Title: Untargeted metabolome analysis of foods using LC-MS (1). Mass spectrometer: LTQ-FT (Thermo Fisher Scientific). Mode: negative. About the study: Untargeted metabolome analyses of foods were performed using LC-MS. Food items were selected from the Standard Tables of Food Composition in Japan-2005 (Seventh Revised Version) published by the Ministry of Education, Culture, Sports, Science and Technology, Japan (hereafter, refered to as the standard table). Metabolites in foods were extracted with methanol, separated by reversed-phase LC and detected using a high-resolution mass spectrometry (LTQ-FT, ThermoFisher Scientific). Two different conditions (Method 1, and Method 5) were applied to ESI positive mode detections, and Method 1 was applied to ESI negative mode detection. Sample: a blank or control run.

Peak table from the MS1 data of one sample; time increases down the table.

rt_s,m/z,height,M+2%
6133,747.529,1.7e3,-
6133,721.513,1.6e3,-
6133,435.297,1.4e3,-
6133,734.534,1.3e3,-
6133,409.269,1.1e3,-
6133,464.277,1.1e3,-
6133,347.244,7.6e2,-
6136,1343.898,2.0e3,-
6136,1348.938,1.9e3,-
6136,455.276,1.4e3,-
6136,631.499,1.2e3,-
6136,766.524,1.0e3,-
6136,680.505,8.7e2,-
6138,411.349,1.7e3,-
6138,460.356,1.7e3,-
6138,505.207,1.7e3,-
6138,441.281,1.5e3,-
6138,468.235,1.4e3,-
6138,400.255,1.2e3,-
6138,521.096,9.4e2,-
6138,780.540,9.4e2,-
6141,460.350,1.8e3,-
6141,747.870,1.0e3,-
6141,481.230,8.9e2,-
6141,633.514,8.4e2,-
6146,482.427,1.4e3,-
6146,709.477,1.3e3,-
6146,797.510,1.3e3,-
6146,987.808,1.1e3,-
6146,865.592,9.9e2,-
6146,515.236,9.3e2,-
6146,733.513,8.9e2,-
6146,1005.823,8.6e2,-
6149,737.508,2.1e3,-
6149,973.833,2.0e3,-
6149,502.205,1.8e3,-
6149,299.254,1.4e3,-
6149,719.534,1.1e3,-
6149,629.555,9.3e2,-
6149,422.798,7.4e2,-
